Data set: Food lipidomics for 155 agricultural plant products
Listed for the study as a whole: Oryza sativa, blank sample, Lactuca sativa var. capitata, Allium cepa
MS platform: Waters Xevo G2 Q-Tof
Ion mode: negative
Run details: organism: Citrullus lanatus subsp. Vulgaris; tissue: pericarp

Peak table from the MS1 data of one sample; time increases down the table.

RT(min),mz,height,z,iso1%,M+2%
8.43,199.807,3.9e2,-,-,-
8.43,257.819,3.4e2,-,-,-
8.44,137.037,3.3e2,-,-,-
8.44,137.010,2.8e2,-,-,-
8.44,255.822,2.8e2,-,-,-
8.45,162.839,3.3e2,-,-,-
8.45,107.026,1.9e2,-,-,-
8.46,695.466,2.6e2,-,-,-
8.46,142.880,2.6e2,-,-,-
8.46,245.902,1.7e2,-,-,-
8.47,299.201,5.0e2,-,-,-
8.47,121.040,4.4e2,-,-,-
8.48,255.824,3.9e2,-,-,-
8.48,221.844,3.0e2,-,-,-
8.48,324.718,1.9e2,-,-,-
8.48,320.719,4.1e2,-,-,-
8.48,322.717,3.9e2,-,-,-
8.48,695.477,2.0e2,-,-,-
8.49,139.007,2.9e2,-,-,-
8.49,127.049,2.2e2,-,-,-
8.50,146.967,6.0e2,-,-,-
8.50,144.881,4.6e2,-,-,-
8.50,221.840,2.9e2,-,-,-
8.50,669.442,3.5e2,-,-,-
8.50,134.033,2.5e2,-,-,-
8.51,188.859,1.7e2,-,-,-
8.51,123.055,2.7e2,-,-,-
8.51,485.285,2.1e2,-,-,-
8.52,219.844,5.6e2,-,-,-
8.52,101.935,2.0e2,-,-,-
8.53,695.475,2.6e2,1,49,-
8.53,159.976,2.5e2,-,-,-
8.53,670.453,2.2e2,-,-,-
8.53,324.712,2.0e2,-,-,-
8.53,693.454,2.0e2,-,-,-
8.53,162.838,1.8e2,-,-,-
8.54,299.201,5.6e2,-,-,-
8.55,146.962,2.7e2,-,-,-
8.55,130.042,3.3e2,-,-,-
8.56,142.886,2.9e2,-,-,-
8.56,671.466,4.6e2,-,-,-
8.56,148.050,2.7e2,-,-,-
8.56,157.933,1.9e2,-,-,-
8.57,146.966,4.3e2,-,-,-
8.57,142.880,2.9e2,-,-,-
8.58,201.806,2.4e2,-,-,-
8.58,101.933,1.7e2,-,-,-
8.59,322.717,3.1e2,-,-,-
8.59,144.884,3.1e2,-,-,-
8.59,121.043,2.0e2,-,-,-
8.60,245.895,1.8e2,-,-,-
8.61,669.457,2.1e2,-,-,-
8.61,157.929,1.8e2,-,-,-
8.62,106.042,3.2e2,-,-,-
8.63,109.037,5.2e2,-,-,-
8.63,219.844,4.7e2,-,-,-
8.63,322.713,3.5e2,-,-,-
8.63,136.051,2.1e2,-,-,-
8.63,199.807,3.2e2,-,-,-
8.63,146.964,2.8e2,-,-,-
8.63,122.036,2.1e2,-,-,-
8.64,257.816,2.4e2,-,-,-
8.65,255.821,2.8e2,-,-,-
8.65,134.035,2.2e2,-,-,-
8.65,123.059,2.5e2,-,-,-
8.66,121.038,2.5e2,-,-,-
8.67,299.205,5.6e2,-,-,-
8.67,201.950,2.0e2,-,-,-
8.68,937.531,2.9e2,-,-,-
8.68,318.718,1.8e2,-,-,-
8.68,243.898,3.8e2,-,-,-
8.68,697.488,1.7e2,-,-,-
8.69,221.844,4.6e2,-,-,-
8.69,695.466,3.2e2,1,31,-
8.70,257.818,3.8e2,-,-,-
8.71,195.811,5.8e2,-,-,-
8.71,219.845,4.8e2,-,-,-
8.71,144.882,4.3e2,-,-,-
8.71,485.287,2.8e2,-,-,-
8.71,127.051,2.1e2,-,-,-
8.72,136.049,2.0e2,-,-,-
8.72,669.456,3.8e2,-,-,-
8.72,120.059,2.2e2,-,-,-
8.73,146.967,4.5e2,-,-,-
8.73,121.043,2.3e2,-,-,-
8.73,130.041,2.8e2,-,-,-
8.73,123.055,2.7e2,-,-,-
8.73,162.838,2.2e2,-,-,-
8.74,320.715,3.3e2,-,-,-
8.74,485.275,2.6e2,-,-,-
8.74,110.039,2.1e2,-,-,-
8.75,691.430,2.2e2,-,-,-
8.76,322.717,3.9e2,-,-,-
8.76,121.037,2.4e2,-,-,-
8.76,142.883,3.4e2,-,-,-
8.77,123.051,2.9e2,-,-,-
8.77,485.298,2.2e2,-,-,-
8.77,124.052,2.0e2,-,-,-
8.78,134.033,1.8e2,-,-,-
8.78,181.940,1.8e2,-,-,-
8.80,187.940,2.3e2,-,-,-
8.80,300.207,4.2e2,-,-,-
8.80,142.881,2.7e2,-,-,-
8.80,121.042,2.3e2,-,-,-
8.80,672.472,1.8e2,-,-,-
8.80,243.902,4.0e2,-,-,-
8.81,157.931,1.6e2,-,-,-
8.81,947.769,1.8e2,-,-,-
8.82,121.036,1.8e2,-,-,-
8.83,671.467,4.4e2,-,-,-
8.83,693.440,2.8e2,-,-,-
8.83,123.056,2.2e2,-,-,-
8.84,146.966,4.0e2,-,-,-
8.84,124.053,3.3e2,-,-,-
8.84,130.041,3.3e2,-,-,-
8.84,139.053,2.2e2,-,-,-
8.84,299.204,6.5e2,-,-,-
8.85,199.806,3.1e2,-,-,-
8.85,946.778,2.6e2,-,-,-
8.85,219.840,2.1e2,-,-,-
8.85,162.893,1.8e2,-,-,-
8.85,146.960,5.5e2,-,-,-
8.85,119.941,4.1e2,-,-,-
8.85,299.188,3.0e2,-,-,-
8.86,195.812,5.9e2,-,-,-
8.86,106.041,2.9e2,-,-,-
8.87,139.008,2.0e2,-,-,-
8.87,121.035,2.1e2,-,-,-
8.87,322.710,3.1e2,-,-,-
8.87,669.455,2.7e2,-,-,-
8.88,320.719,2.8e2,-,-,-
8.88,142.884,2.6e2,-,-,-
8.88,695.442,2.6e2,-,-,-
8.88,138.019,2.1e2,-,-,-
8.89,123.054,2.3e2,-,-,-
8.89,182.839,1.8e2,-,-,-
8.90,197.811,6.1e2,-,-,-
8.90,221.839,3.2e2,-,-,-
8.90,322.715,2.6e2,-,-,-
8.90,693.441,2.4e2,-,-,-
8.90,938.538,1.8e2,-,-,-
8.91,243.896,4.2e2,-,-,-
8.92,195.810,5.1e2,-,-,-
8.92,130.039,1.8e2,-,-,-
8.92,219.844,5.5e2,-,-,-
8.92,181.938,3.1e2,-,-,-
8.93,106.041,4.7e2,-,-,-
8.93,320.707,1.7e2,-,-,-
8.93,199.804,3.6e2,-,-,-
8.93,255.821,3.1e2,-,-,-
8.93,669.451,3.0e2,-,-,-
8.93,320.722,1.8e2,-,-,-
8.93,187.938,1.7e2,-,-,-
8.94,124.052,3.0e2,-,-,-
8.94,107.024,1.9e2,-,-,-
8.94,189.863,1.8e2,-,-,-
8.94,199.811,3.8e2,-,-,-
8.94,123.061,1.8e2,-,-,-
8.95,146.965,5.3e2,-,-,-
8.95,125.032,1.7e2,-,-,-
8.95,300.198,3.1e2,-,-,-
8.96,485.289,3.3e2,-,-,-
8.96,671.459,3.3e2,-,-,-
8.97,162.838,4.9e2,-,-,-
8.97,148.052,3.8e2,-,-,-
8.97,142.882,2.8e2,-,-,-
8.99,136.052,2.6e2,-,-,-
8.99,695.457,2.1e2,1,60,-
8.99,201.959,1.8e2,-,-,-
8.99,199.806,4.5e2,-,-,-
8.99,221.844,3.9e2,-,-,-
9.00,134.034,2.6e2,-,-,-
9.00,299.203,5.8e2,-,-,-
9.00,121.036,3.4e2,-,-,-
9.01,150.067,1.8e2,-,-,-
9.01,139.004,1.7e2,-,-,-
9.02,299.197,5.3e2,-,-,-
9.02,195.808,4.5e2,-,-,-
9.02,143.948,3.2e2,-,-,-
9.02,121.040,2.2e2,-,-,-
9.03,219.844,3.4e2,-,-,-
9.03,255.818,2.0e2,-,-,-
9.04,693.443,2.1e2,-,-,-
9.04,142.885,2.6e2,-,-,-
9.05,146.967,5.3e2,-,-,-
9.05,142.878,4.9e2,-,-,-
9.05,124.048,3.2e2,-,-,-
9.05,144.885,4.6e2,-,-,-
9.05,255.824,3.7e2,-,-,-
9.05,691.432,1.7e2,-,-,-
9.06,195.812,6.1e2,-,-,-
9.06,181.937,3.8e2,-,-,-
9.06,257.820,2.6e2,-,-,-
9.06,106.043,2.0e2,-,-,-
9.07,123.057,2.6e2,-,-,-
9.07,144.878,6.5e2,-,-,-
9.07,669.449,4.1e2,-,-,-
9.07,136.049,2.6e2,-,-,-
9.07,159.975,2.6e2,-,-,-
9.08,139.009,2.1e2,-,-,-
